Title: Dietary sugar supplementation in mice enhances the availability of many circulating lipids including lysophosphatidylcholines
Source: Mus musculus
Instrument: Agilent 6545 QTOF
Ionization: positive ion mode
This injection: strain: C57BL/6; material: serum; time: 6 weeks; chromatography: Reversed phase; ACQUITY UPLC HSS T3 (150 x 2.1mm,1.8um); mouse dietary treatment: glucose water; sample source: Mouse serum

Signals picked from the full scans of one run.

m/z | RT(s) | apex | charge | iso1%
563.5 | 1083 | 1.4e3 | 1 | 40
832.6 | 1083 | 7.4e2 | - | -
877.7 | 1083 | 6.7e2 | 1 | 56
607.5 | 1083 | 4.9e2 | - | -
790.6 | 1083 | 4.8e2 | - | -
484.4 | 1083 | 4.2e2 | - | -
888.5 | 1083 | 4.1e2 | - | -
974.5 | 1083 | 4.0e2 | - | -
846.6 | 1083 | 3.1e2 | - | -
820.5 | 1084 | 2.0e3 | - | -
863.7 | 1084 | 9.3e2 | 1 | 57
796.6 | 1084 | 5.7e2 | - | -
613.5 | 1084 | 5.6e2 | - | -
752.6 | 1084 | 4.4e2 | - | -
752.6 | 1084 | 3.5e2 | - | -
585.4 | 1084 | 6.2e2 | - | -
369.4 | 1084 | 5.5e2 | - | -
795.6 | 1084 | 5.5e2 | - | -
614.5 | 1084 | 4.2e2 | - | -
801.6 | 1084 | 3.8e2 | - | -
1492.9 | 1085 | 1.2e3 | 1 | 80
720.6 | 1085 | 6.7e2 | - | -
1472.9 | 1085 | 4.6e2 | - | -
567.4 | 1085 | 3.8e2 | - | -
936.6 | 1085 | 3.7e2 | - | -
1470.9 | 1085 | 1.1e3 | 1 | 71
824.6 | 1085 | 1.0e3 | 1 | 60
791.6 | 1085 | 4.4e2 | - | -
816.6 | 1085 | 3.5e2 | - | -
284.3 | 1085 | 3.3e2 | - | -
794.6 | 1086 | 8.3e2 | - | -
428.4 | 1086 | 4.0e2 | - | -
769.4 | 1086 | 5.9e2 | - | -
803.6 | 1087 | 4.2e2 | - | -
768.9 | 1087 | 6.7e2 | - | -
679.5 | 1088 | 5.9e2 | - | -
500.4 | 1088 | 5.0e2 | - | -
528.4 | 1088 | 4.9e2 | - | -
716.4 | 1088 | 3.6e2 | - | -
1111.7 | 1088 | 3.3e2 | - | -
748.6 | 1089 | 3.3e2 | - | -
663.5 | 1089 | 1.8e3 | - | -
1109.7 | 1089 | 8.3e2 | 1 | 83
660.5 | 1089 | 4.7e2 | - | -
227.0 | 1089 | 3.9e2 | - | -
658.5 | 1090 | 7.3e2 | 1 | 48
768.6 | 1090 | 5.3e2 | - | -
747.6 | 1090 | 1.0e3 | - | -
264.9 | 1090 | 3.7e2 | - | -
664.5 | 1091 | 8.3e2 | - | -
242.9 | 1091 | 5.2e2 | - | -
908.7 | 1092 | 1.1e3 | 1 | 59
672.4 | 1092 | 3.9e2 | - | -
562.5 | 1092 | 3.9e2 | - | -
748.6 | 1092 | 3.4e2 | - | -
704.5 | 1093 | 3.3e2 | - | -
890.5 | 1094 | 4.2e2 | - | -
801.6 | 1094 | 2.0e3 | 1 | 33
805.6 | 1094 | 4.1e2 | - | -
761.6 | 1095 | 7.5e2 | - | -
785.6 | 1095 | 4.2e2 | - | -
810.6 | 1095 | 1.0e3 | - | -
879.7 | 1095 | 4.5e2 | - | -
822.5 | 1096 | 1.6e3 | 1 | 54
634.5 | 1096 | 6.6e2 | - | -
865.7 | 1096 | 5.2e2 | 1 | 51
639.5 | 1097 | 1.6e3 | - | -
634.5 | 1097 | 8.1e2 | 1 | 44
822.6 | 1097 | 5.6e2 | - | -
804.6 | 1097 | 3.9e2 | - | -
783.6 | 1097 | 3.8e2 | - | -
655.5 | 1098 | 5.4e2 | - | -
796.6 | 1098 | 1.3e3 | - | -
838.6 | 1098 | 8.2e2 | - | -
640.5 | 1098 | 7.0e2 | - | -
636.6 | 1098 | 3.4e2 | - | -
702.5 | 1098 | 5.0e2 | - | -
822.6 | 1098 | 4.6e2 | - | -
818.6 | 1099 | 3.6e2 | - | -
796.6 | 1100 | 1.1e3 | - | -
575.5 | 1100 | 5.7e2 | - | -
839.6 | 1100 | 5.0e2 | - | -
788.6 | 1101 | 5.2e2 | - | -
797.6 | 1101 | 5.1e2 | - | -
581.6 | 1101 | 4.6e2 | - | -
761.6 | 1101 | 4.5e2 | - | -
413.4 | 1101 | 3.5e2 | - | -
796.5 | 1103 | 1.2e3 | 1 | 56
759.6 | 1103 | 5.0e2 | - | -
785.6 | 1103 | 4.6e2 | - | -
561.5 | 1103 | 3.2e2 | - | -
853.7 | 1103 | 3.2e2 | - | -
864.5 | 1104 | 4.4e2 | 1 | 67
781.6 | 1104 | 3.6e2 | - | -
775.5 | 1104 | 1.3e3 | 1 | 32
784.6 | 1106 | 1.0e3 | 1 | 54
264.9 | 1106 | 3.5e2 | - | -
794.6 | 1107 | 4.3e2 | - | -
679.5 | 1107 | 3.8e2 | - | -
864.7 | 1108 | 1.4e3 | 1 | 50
663.5 | 1108 | 9.6e2 | 1 | 43
572.4 | 1108 | 4.5e2 | - | -
658.5 | 1108 | 3.6e2 | - | -
220.9 | 1109 | 5.5e2 | - | -
1068.9 | 1109 | 6.1e2 | 1 | 71
773.6 | 1110 | 3.2e2 | - | -
778.7 | 1110 | 5.1e2 | 1 | 65
514.4 | 1111 | 1.9e3 | 1 | 45
827.6 | 1112 | 5.3e2 | - | -
868.6 | 1112 | 7.1e2 | - | -
775.9 | 1113 | 7.2e2 | - | -
569.5 | 1113 | 6.0e2 | 1 | 57
878.6 | 1113 | 1.7e3 | 1 | 55
529.5 | 1113 | 1.4e3 | - | -
834.7 | 1113 | 1.1e3 | 1 | 34
283.3 | 1113 | 6.8e2 | - | -
908.6 | 1113 | 3.2e2 | - | -
1484.9 | 1114 | 1.2e3 | 1 | 91
1507.9 | 1114 | 1.1e3 | 1 | 45
772.6 | 1114 | 7.5e2 | - | -
776.4 | 1114 | 6.6e2 | - | -
1170.2 | 1114 | 5.7e2 | - | -
798.5 | 1114 | 5.1e2 | - | -
946.6 | 1114 | 4.5e2 | - | -
869.6 | 1114 | 4.0e2 | - | -
776.6 | 1114 | 1.4e3 | 1 | 49
826.6 | 1114 | 1.1e3 | - | -
811.1 | 1114 | 5.8e2 | - | -
781.6 | 1114 | 5.3e2 | - | -
806.6 | 1114 | 3.6e2 | - | -
833.7 | 1115 | 1.9e3 | - | -
895.6 | 1115 | 1.4e3 | 1 | 45
705.5 | 1115 | 1.0e3 | 1 | 52
530.5 | 1115 | 6.0e2 | - | -
936.6 | 1115 | 3.9e2 | - | -
684.6 | 1115 | 2.1e3 | 1 | 48
1506.9 | 1115 | 1.5e3 | - | -
728.6 | 1115 | 9.5e2 | 1 | 48
802.6 | 1115 | 5.4e2 | - | -
369.4 | 1115 | 5.2e2 | - | -
1008.5 | 1115 | 3.7e2 | - | -
159.0 | 1115 | 3.1e2 | - | -
807.6 | 1115 | 3.1e2 | - | -
780.6 | 1116 | 9.8e2 | - | -
624.6 | 1116 | 9.2e2 | - | -
761.6 | 1116 | 5.7e2 | - | -
809.6 | 1116 | 4.0e2 | - | -
836.6 | 1116 | 5.3e2 | - | -
838.6 | 1117 | 3.2e2 | - | -
429.4 | 1117 | 4.7e2 | - | -
814.6 | 1118 | 1.0e3 | - | -
704.5 | 1118 | 3.2e2 | - | -
284.3 | 1118 | 3.0e2 | - | -
1024.8 | 1122 | 1.1e3 | 1 | 55
820.7 | 1123 | 5.0e2 | - | -
159.0 | 1123 | 3.5e2 | - | -
220.9 | 1124 | 4.8e2 | - | -
704.5 | 1124 | 3.7e2 | - | -
730.6 | 1124 | 9.5e2 | 1 | 64
820.7 | 1125 | 9.1e2 | 1 | 58
242.9 | 1125 | 5.1e2 | - | -
714.5 | 1125 | 4.9e2 | - | -
798.6 | 1125 | 3.8e2 | - | -
784.6 | 1125 | 1.5e3 | 1 | 53
580.4 | 1125 | 9.8e2 | 1 | 47
753.5 | 1126 | 1.5e3 | - | -
264.9 | 1126 | 3.5e2 | - | -
716.4 | 1126 | 3.4e2 | - | -
369.4 | 1126 | 3.2e2 | - | -
756.6 | 1126 | 1.3e3 | 1 | 52
804.6 | 1126 | 1.2e3 | 1 | 52
754.5 | 1127 | 8.6e2 | - | -
794.6 | 1128 | 5.0e2 | - | -
1441.1 | 1128 | 3.0e2 | 1 | 106
520.5 | 1129 | 3.6e2 | - | -
753.4 | 1129 | 1.1e3 | - | -
815.6 | 1129 | 6.1e2 | - | -
770.4 | 1130 | 5.2e2 | 1 | 74
608.4 | 1130 | 3.7e2 | - | -
792.6 | 1130 | 2.0e3 | 1 | 51
883.4 | 1130 | 3.4e2 | - | -
721.5 | 1131 | 2.0e3 | 1 | 73
1363.9 | 1131 | 1.4e3 | 1 | 98
1325.9 | 1131 | 6.6e2 | 1 | 113
944.7 | 1131 | 5.8e2 | 1 | 62
743.4 | 1131 | 4.9e2 | - | -
607.4 | 1132 | 8.5e2 | - | -
703.4 | 1133 | 8.0e2 | - | -
846.6 | 1134 | 5.5e2 | - | -
660.6 | 1135 | 1.0e3 | 1 | 38
760.6 | 1135 | 4.2e2 | - | -
980.8 | 1136 | 1.4e3 | 1 | 60
665.5 | 1136 | 1.4e3 | 1 | 58
808.7 | 1136 | 6.6e2 | 1 | 81
610.2 | 1136 | 4.7e2 | - | -
548.5 | 1136 | 4.6e2 | - | -
847.6 | 1136 | 3.4e2 | - | -
588.5 | 1136 | 1.5e3 | 1 | 39
220.9 | 1136 | 6.1e2 | - | -
892.5 | 1136 | 3.9e2 | - | -
